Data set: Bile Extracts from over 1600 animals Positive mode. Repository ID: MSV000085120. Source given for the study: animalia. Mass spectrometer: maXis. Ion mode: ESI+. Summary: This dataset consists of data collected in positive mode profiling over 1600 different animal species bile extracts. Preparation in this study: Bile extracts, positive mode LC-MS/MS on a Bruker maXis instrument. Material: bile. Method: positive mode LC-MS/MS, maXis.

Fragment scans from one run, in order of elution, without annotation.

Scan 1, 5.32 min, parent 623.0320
393.9712=20% / 413.9783=14% / 415.9702=11% / 455.9848=18% / 475.9931=21% / 477.9885=37% / 540.0076=100% / 541.0072=11% / 558.0178=30% / 623.0313=89%

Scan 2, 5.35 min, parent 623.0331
393.9671=25% / 413.9778=14% / 415.9750=14% / 455.9862=23% / 475.9931=24% / 477.9884=46% / 540.0060=100% / 541.0140=15% / 558.0173=33% / 623.0316=98%

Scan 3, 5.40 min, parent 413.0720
109.1059=4% / 119.0865=58% / 120.0919=7% / 133.0658=7% / 135.0846=11% / 155.1570=3% / 268.9977=4% / 287.0144=4% / 344.9813=4% / 413.0724=100%

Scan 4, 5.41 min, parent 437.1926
110.1010=3% / 119.0901=3% / 121.0714=3% / 155.0668=3% / 177.0989=4% / 184.0755=5% / 301.2413=3% / 303.1051=3% / 347.9765=6% / 437.1896=100%

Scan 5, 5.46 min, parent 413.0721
119.0864=14% / 125.1136=4% / 135.0850=4% / 168.0593=3% / 240.1136=3% / 242.9388=4% / 286.9887=7% / 344.9762=12% / 345.9766=4% / 413.0713=100%

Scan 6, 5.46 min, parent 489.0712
169.0317=2% / 236.0378=2% / 251.2011=2% / 328.9442=2% / 346.9634=3% / 348.9752=2% / 355.1259=2% / 370.2323=2% / 489.0696=100%

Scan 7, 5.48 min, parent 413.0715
107.0860=5% / 119.0871=16% / 120.0855=5% / 196.1106=5% / 238.2065=6% / 238.2464=8% / 256.2646=5% / 302.0673=12% / 344.9725=8% / 413.0691=100%

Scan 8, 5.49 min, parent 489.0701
125.0033=5% / 131.0852=5% / 149.0039=6% / 184.0493=6% / 191.0166=5% / 312.2097=7% / 364.1593=5% / 377.2477=5% / 389.1167=5% / 489.0675=100%

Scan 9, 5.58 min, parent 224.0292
105.0373=3% / 121.0264=4% / 149.0249=100% / 150.0274=13% / 177.0427=3% / 177.9627=3% / 191.0077=3% / 207.0273=4% / 208.0348=3% / 208.9654=3%

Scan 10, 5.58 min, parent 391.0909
225.0396=12% / 267.0031=13% / 268.9850=10% / 285.0090=100% / 286.0113=23% / 287.0085=15% / 299.0649=18% / 303.0200=34% / 355.0686=43% / 373.0769=12%

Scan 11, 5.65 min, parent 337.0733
225.0444=48% / 226.0455=33% / 227.0409=25% / 228.0413=17% / 241.0239=24% / 283.0248=14% / 299.0580=52% / 300.0612=22% / 300.9929=15% / 337.0742=100%

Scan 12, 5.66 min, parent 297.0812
225.0428=31% / 265.0188=16% / 266.9985=50% / 267.9987=12% / 268.9958=7% / 281.0508=21% / 282.0516=7% / 283.0294=100% / 284.0302=26% / 285.0259=16%

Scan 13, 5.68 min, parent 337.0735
225.0436=49% / 226.0464=25% / 227.0378=26% / 228.0368=16% / 241.0227=22% / 243.0040=24% / 283.0237=18% / 299.0636=51% / 301.0578=16% / 337.0702=100%

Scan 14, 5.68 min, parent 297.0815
225.0428=32% / 227.0258=7% / 265.0201=15% / 266.9993=53% / 267.9991=12% / 268.9961=8% / 281.0508=16% / 283.0298=100% / 284.0304=28% / 285.0255=15%

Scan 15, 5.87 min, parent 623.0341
393.9721=27% / 413.9736=15% / 415.9734=15% / 455.9878=18% / 475.9916=25% / 477.9902=43% / 540.0074=97% / 541.0071=13% / 558.0147=33% / 623.0312=100%

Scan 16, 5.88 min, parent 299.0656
225.0406=22% / 226.0469=11% / 265.0206=17% / 267.0009=51% / 267.9984=16% / 268.9958=9% / 281.0449=17% / 283.0301=100% / 284.0313=30% / 285.0199=19%

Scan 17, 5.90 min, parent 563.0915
167.0499=3% / 379.0657=2% / 420.9891=6% / 421.9902=3% / 545.0681=2% / 560.2595=6% / 561.1093=4% / 561.1389=7% / 561.2719=3% / 563.0902=100%

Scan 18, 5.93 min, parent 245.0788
97.0360=18% / 102.9261=100% / 187.0278=23% / 190.9660=39% / 192.0115=18% / 194.9552=97% / 212.9591=92% / 219.0404=39% / 230.9330=23% / 230.9684=87%

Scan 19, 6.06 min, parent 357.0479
268.9819=13% / 285.0054=16% / 303.0235=12% / 324.9886=25% / 325.9891=7% / 341.0149=11% / 342.9969=100% / 343.9931=43% / 344.9588=7% / 344.9943=26%

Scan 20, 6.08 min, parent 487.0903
185.0722=1% / 224.0645=1% / 225.0591=4% / 226.0435=2% / 227.0409=2% / 228.0245=1% / 360.0044=1% / 484.1620=1% / 485.1389=1% / 487.0916=100%

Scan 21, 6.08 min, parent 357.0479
105.0692=6% / 268.9788=22% / 285.0075=11% / 286.0144=12% / 303.0178=9% / 324.9870=26% / 325.9870=9% / 342.9968=100% / 343.9881=27% / 344.9905=20%

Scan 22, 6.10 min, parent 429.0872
138.0681=18% / 149.0462=18% / 167.0559=100% / 168.0543=28% / 225.0405=26% / 341.0165=21% / 342.9960=18% / 359.0264=99% / 360.0326=27% / 361.0246=19%

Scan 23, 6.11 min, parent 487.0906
167.0562=1% / 223.0638=2% / 225.0454=4% / 226.0464=2% / 227.0390=7% / 228.0381=1% / 361.0144=2% / 419.9967=1% / 431.0872=1% / 487.0898=100%

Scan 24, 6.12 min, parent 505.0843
149.0463=8% / 167.0562=50% / 168.0557=7% / 400.9830=29% / 401.9751=8% / 402.9675=19% / 418.9949=100% / 419.9935=30% / 420.9904=25% / 421.9925=8%

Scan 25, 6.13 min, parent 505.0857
149.0471=11% / 167.0568=59% / 168.0556=10% / 344.9741=7% / 400.9834=20% / 401.9901=7% / 402.9715=20% / 418.9932=100% / 419.9946=36% / 420.9890=20%

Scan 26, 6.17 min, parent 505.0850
104.1092=32% / 149.0458=15% / 167.0564=72% / 184.0734=27% / 299.0645=14% / 400.9879=19% / 402.9616=25% / 418.9949=100% / 419.9897=29% / 420.9817=20%

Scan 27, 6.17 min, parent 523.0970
167.0568=54% / 184.0721=42% / 299.0622=15% / 344.9729=27% / 345.9749=13% / 400.9791=18% / 415.0356=14% / 418.9939=100% / 419.9927=38% / 420.9858=21%

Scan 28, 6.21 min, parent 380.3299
142.1580=4% / 198.1243=4% / 225.0477=6% / 229.0173=11% / 252.1692=4% / 308.2697=4% / 323.2612=5% / 346.2859=8% / 348.3091=7% / 380.3295=100%

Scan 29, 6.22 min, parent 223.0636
121.0344=17% / 128.0646=10% / 149.0228=100% / 155.9808=10% / 169.0336=15% / 190.9999=14% / 192.0078=9% / 207.0350=24% / 209.0202=19% / 211.0137=10%

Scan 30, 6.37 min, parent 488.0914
95.0866=19% / 133.1004=16% / 149.0522=16% / 225.0513=25% / 226.9424=23% / 314.2832=18% / 403.9601=18% / 485.7976=16% / 485.9351=17% / 488.0918=100%
